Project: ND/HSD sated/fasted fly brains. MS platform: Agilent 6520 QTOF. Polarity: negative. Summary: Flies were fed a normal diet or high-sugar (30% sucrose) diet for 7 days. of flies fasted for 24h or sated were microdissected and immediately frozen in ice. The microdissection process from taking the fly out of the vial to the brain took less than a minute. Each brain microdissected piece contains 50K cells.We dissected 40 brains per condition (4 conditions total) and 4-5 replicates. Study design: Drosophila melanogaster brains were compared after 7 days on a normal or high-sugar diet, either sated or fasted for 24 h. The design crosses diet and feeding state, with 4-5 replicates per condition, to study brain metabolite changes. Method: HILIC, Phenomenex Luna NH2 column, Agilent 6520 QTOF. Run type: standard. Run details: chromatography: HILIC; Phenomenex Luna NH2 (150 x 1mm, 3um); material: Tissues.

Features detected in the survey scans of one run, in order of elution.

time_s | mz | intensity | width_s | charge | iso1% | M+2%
1454 | 378.993 | 5.8e2 | 11 | - | - | -
1455 | 638.028 | 1.2e3 | 80 | - | - | -
1455 | 372.967 | 1.2e3 | 19 | - | - | -
1455 | 581.956 | 9.1e2 | 12 | - | - | -
1455 | 636.014 | 7.9e2 | 6 | - | - | -
1455 | 306.991 | 7.7e2 | 10 | - | - | -
1455 | 790.056 | 7.5e2 | 23 | - | - | -
1455 | 314.895 | 6.9e2 | 11 | - | - | -
1455 | 407.050 | 6.8e2 | 5 | - | - | -
1455 | 493.520 | 5.5e2 | 15 | - | - | -
1456 | 578.816 | 1.8e3 | 15 | 1 | 49 | 39
1456 | 255.233 | 1.2e3 | 27 | - | - | -
1456 | 540.519 | 1.0e3 | 16 | - | - | -
1456 | 354.964 | 9.6e2 | 8 | - | - | -
1456 | 656.794 | 9.3e2 | 20 | 1 | 67 | -
1456 | 440.882 | 8.3e2 | 13 | - | - | -
1456 | 786.037 | 8.1e2 | 12 | - | - | -
1456 | 384.971 | 8.0e2 | 7 | - | - | -
1456 | 289.032 | 7.7e2 | 50 | - | - | -
1456 | 418.918 | 7.3e2 | 17 | - | - | -
1456 | 295.886 | 6.7e2 | 17 | - | - | -
1456 | 352.993 | 6.4e2 | 11 | - | - | -
1456 | 304.918 | 6.4e2 | 13 | - | - | -
1456 | 499.842 | 6.1e2 | 11 | - | - | -
1456 | 260.919 | 6.1e2 | 16 | - | - | -
1457 | 518.849 | 1.7e3 | 15 | 1 | 50 | 36
1457 | 330.902 | 1.7e3 | 24 | - | - | -
1457 | 536.809 | 1.6e3 | 9 | - | - | -
1457 | 194.937 | 1.3e3 | 14 | - | - | -
1457 | 577.819 | 9.6e2 | 19 | - | - | -
1457 | 197.038 | 9.4e2 | 26 | - | - | -
1457 | 294.990 | 8.4e2 | 16 | - | - | -
1457 | 500.840 | 8.3e2 | 23 | - | - | -
1457 | 399.861 | 8.2e2 | 16 | - | - | -
1457 | 262.964 | 8.1e2 | 5 | - | - | -
1457 | 143.108 | 7.9e2 | 20 | - | - | -
1457 | 782.038 | 7.8e2 | 12 | - | - | -
1457 | 630.792 | 6.5e2 | 12 | - | - | -
1457 | 557.947 | 6.0e2 | 7 | - | - | -
1457 | 244.955 | 5.9e2 | 4 | - | - | -
1457 | 356.992 | 5.6e2 | 24 | - | - | -
1457 | 958.981 | 5.5e2 | 11 | - | - | -
1457 | 304.010 | 5.5e2 | 6 | - | - | -
1458 | 413.872 | 1.3e3 | 27 | - | - | -
1458 | 415.873 | 1.2e3 | 14 | - | - | -
1458 | 272.884 | 1.0e3 | 15 | - | - | -
1458 | 116.963 | 1.0e3 | 21 | - | - | -
1458 | 253.018 | 1.0e3 | 30 | - | - | -
1458 | 638.782 | 9.2e2 | 11 | - | - | -
1458 | 517.850 | 8.8e2 | 14 | - | - | -
1458 | 416.870 | 8.2e2 | 24 | - | - | -
1458 | 508.814 | 7.2e2 | 11 | - | - | -
1458 | 199.002 | 6.9e2 | 16 | - | - | -
1458 | 746.082 | 6.5e2 | 7 | - | - | -
1458 | 152.932 | 6.4e2 | 9 | - | - | -
1458 | 488.506 | 5.6e2 | 11 | - | - | -
1459 | 536.807 | 1.7e3 | 51 | - | - | -
1459 | 594.775 | 1.6e3 | 92 | - | - | -
1459 | 194.905 | 1.6e3 | 30 | - | - | -
1459 | 521.004 | 1.3e3 | 6 | - | - | -
1459 | 559.939 | 6.6e2 | 5 | - | - | -
1459 | 330.993 | 5.9e2 | 5 | - | - | -
1460 | 432.832 | 1.3e3 | 63 | - | - | -
1460 | 272.881 | 1.2e3 | 42 | - | - | -
1460 | 312.978 | 9.3e2 | 10 | - | - | -
1460 | 517.845 | 5.5e2 | 30 | - | - | -
1461 | 431.835 | 1.2e3 | 27 | - | - | -
1461 | 259.021 | 8.0e2 | 33 | - | - | -
1461 | 354.957 | 7.6e2 | 5 | - | - | -
1461 | 613.781 | 7.0e2 | 9 | - | - | -
1461 | 614.786 | 6.1e2 | 15 | - | - | -
1462 | 343.995 | 1.1e3 | 8 | - | - | -
1462 | 96.970 | 8.8e2 | 23 | - | - | -
1462 | 229.012 | 8.8e2 | 12 | - | - | -
1462 | 275.878 | 7.7e2 | 22 | - | - | -
1462 | 595.781 | 7.5e2 | 24 | - | - | -
1462 | 983.995 | 6.6e2 | 15 | - | - | -
1462 | 313.897 | 6.5e2 | 26 | - | - | -
1462 | 168.961 | 6.4e2 | 10 | - | - | -
1462 | 508.807 | 6.3e2 | 8 | - | - | -
1462 | 235.921 | 5.5e2 | 32 | - | - | -
1463 | 383.550 | 1.5e3 | 22 | - | - | -
1463 | 226.941 | 8.8e2 | 21 | - | - | -
1463 | 168.966 | 6.3e2 | 10 | - | - | -
1464 | 96.973 | 6.1e2 | 14 | - | - | -
1464 | 413.037 | 5.7e2 | 22 | - | - | -
1465 | 253.021 | 1.0e3 | 12 | - | - | -
1466 | 499.517 | 8.8e2 | 7 | - | - | -
1466 | 312.984 | 8.6e2 | 21 | - | - | -
1467 | 285.099 | 6.2e2 | 4 | - | - | -
1467 | 174.058 | 5.7e2 | 13 | - | - | -
1468 | 383.554 | 1.6e3 | 21 | - | - | -
1468 | 554.814 | 6.8e2 | 37 | - | - | -
1468 | 348.856 | 5.9e2 | 7 | - | - | -
1468 | 491.009 | 5.9e2 | 18 | - | - | -
1468 | 485.985 | 5.4e2 | 11 | - | - | -
1469 | 412.535 | 1.2e3 | 41 | - | - | -
1469 | 287.910 | 8.1e2 | 16 | - | - | -
1469 | 444.024 | 5.6e2 | 15 | - | - | -
1470 | 768.106 | 9.4e2 | 42 | - | - | -
1471 | 519.994 | 1.4e3 | 39 | 1 | 32 | -
1472 | 269.004 | 8.1e2 | 8 | - | - | -
1472 | 253.016 | 7.7e2 | 8 | - | - | -
1473 | 804.063 | 8.9e2 | 26 | - | - | -
1473 | 672.752 | 6.0e2 | 18 | - | - | -
1474 | 451.520 | 8.9e2 | 29 | - | - | -
1474 | 197.037 | 8.7e2 | 24 | - | - | -
1474 | 226.945 | 6.0e2 | 7 | - | - | -
1475 | 269.009 | 6.9e2 | 12 | - | - | -
1475 | 259.026 | 6.5e2 | 7 | - | - | -
1476 | 788.091 | 5.5e2 | 16 | - | - | -
1477 | 443.020 | 1.2e3 | 34 | - | - | -
1477 | 479.975 | 8.5e2 | 12 | - | - | -
1477 | 401.530 | 7.0e2 | 18 | - | - | -
1477 | 537.806 | 6.0e2 | 23 | - | - | -
1478 | 214.916 | 1.6e3 | 8 | - | - | -
1478 | 354.860 | 1.1e3 | 7 | - | - | -
1478 | 345.010 | 6.9e2 | 9 | - | - | -
1478 | 630.794 | 6.4e2 | 8 | - | - | -
1478 | 416.872 | 5.7e2 | 8 | - | - | -
1478 | 275.107 | 5.4e2 | 10 | - | - | -
1478 | 260.920 | 5.4e2 | 19 | - | - | -
1479 | 414.543 | 1.2e3 | 19 | - | - | -
1479 | 339.896 | 6.1e2 | 48 | - | - | -
1480 | 285.099 | 6.3e2 | 8 | - | - | -
1481 | 984.003 | 6.7e2 | 8 | - | - | -
1483 | 364.891 | 1.7e3 | 26 | - | - | -
1483 | 413.830 | 1.3e3 | 10 | - | - | -
1483 | 551.786 | 7.2e2 | 7 | - | - | -
1484 | 287.910 | 1.0e3 | 9 | - | - | -
1484 | 253.022 | 8.5e2 | 6 | - | - | -
1484 | 390.861 | 7.2e2 | 7 | - | - | -
1485 | 508.811 | 7.7e2 | 10 | - | - | -
1485 | 442.867 | 6.9e2 | 26 | - | - | -
1485 | 295.887 | 6.5e2 | 9 | - | - | -
1486 | 208.069 | 8.7e2 | 34 | - | - | -
1486 | 412.529 | 7.1e2 | 12 | - | - | -
1486 | 630.785 | 6.1e2 | 9 | - | - | -
1486 | 494.935 | 5.6e2 | 23 | - | - | -
1487 | 272.879 | 1.2e3 | 18 | - | - | -
1487 | 116.963 | 1.1e3 | 20 | - | - | -
1487 | 318.889 | 8.5e2 | 86 | - | - | -
1487 | 275.882 | 8.4e2 | 21 | - | - | -
1488 | 257.924 | 1.2e3 | 37 | - | - | -
1488 | 168.962 | 6.1e2 | 7 | - | - | -
1488 | 235.924 | 5.8e2 | 8 | - | - | -
1488 | 314.889 | 5.5e2 | 11 | - | - | -
1489 | 415.872 | 1.3e3 | 48 | - | - | -
1489 | 431.832 | 1.1e3 | 12 | - | - | -
1489 | 259.922 | 7.7e2 | 31 | - | - | -
1490 | 150.938 | 1.2e3 | 21 | - | - | -
1490 | 595.776 | 7.5e2 | 27 | - | - | -
1490 | 215.913 | 5.7e2 | 8 | - | - | -
1491 | 194.906 | 1.8e3 | 15 | - | - | -
1491 | 390.866 | 7.3e2 | 40 | - | - | -
1491 | 371.536 | 6.7e2 | 11 | - | - | -
1491 | 500.841 | 6.0e2 | 29 | - | - | -
1492 | 285.097 | 8.3e2 | 33 | - | - | -
1492 | 259.018 | 8.1e2 | 14 | - | - | -
1492 | 193.054 | 6.3e2 | 15 | - | - | -
1492 | 343.995 | 5.8e2 | 20 | - | - | -
1493 | 366.890 | 1.4e3 | 8 | - | - | -
1493 | 691.975 | 1.1e3 | 43 | - | - | -
1493 | 518.843 | 8.7e2 | 9 | - | - | -
1493 | 374.856 | 7.0e2 | 20 | - | - | -
1494 | 554.815 | 8.6e2 | 76 | - | - | -
1494 | 596.787 | 8.0e2 | 22 | - | - | -
1494 | 233.061 | 7.0e2 | 13 | - | - | -
1494 | 167.024 | 6.5e2 | 33 | - | - | -
1495 | 408.826 | 6.0e2 | 13 | - | - | -
1495 | 408.876 | 5.9e2 | 12 | - | - | -
1496 | 413.824 | 1.3e3 | 30 | - | - | -
1496 | 143.108 | 7.2e2 | 15 | - | - | -
1496 | 176.935 | 6.2e2 | 6 | - | - | -
1496 | 171.137 | 5.9e2 | 15 | - | - | -
1496 | 708.774 | 5.5e2 | 27 | - | - | -
1497 | 270.929 | 1.1e3 | 7 | - | - | -
1497 | 416.870 | 7.4e2 | 14 | - | - | -
1497 | 672.748 | 7.1e2 | 62 | - | - | -
1497 | 235.921 | 6.7e2 | 16 | - | - | -
1497 | 196.993 | 5.8e2 | 14 | - | - | -
1498 | 248.973 | 6.7e2 | 14 | - | - | -
1498 | 807.993 | 5.5e2 | 32 | - | - | -
1499 | 257.925 | 1.4e3 | 36 | - | - | -
1499 | 285.048 | 1.4e3 | 46 | - | - | -
1499 | 1034.991 | 1.1e3 | 155 | - | - | -
1499 | 956.968 | 8.9e2 | 11 | - | - | -
1499 | 168.964 | 8.7e2 | 28 | - | - | -
1499 | 345.014 | 6.0e2 | 17 | - | - | -
1499 | 1031.980 | 5.9e2 | 33 | - | - | -
1499 | 343.998 | 5.5e2 | 6 | - | - | -
1500 | 318.512 | 1.5e3 | 34 | - | - | -
1500 | 330.847 | 1.1e3 | 62 | - | - | -
1500 | 197.039 | 9.2e2 | 89 | - | - | -
1500 | 551.783 | 8.6e2 | 8 | - | - | -
1500 | 174.058 | 7.4e2 | 23 | - | - | -
1500 | 348.861 | 7.4e2 | 7 | - | - | -
1500 | 508.815 | 6.8e2 | 15 | - | - | -
1500 | 176.930 | 6.7e2 | 8 | - | - | -
1501 | 114.926 | 1.3e3 | 70 | - | - | -
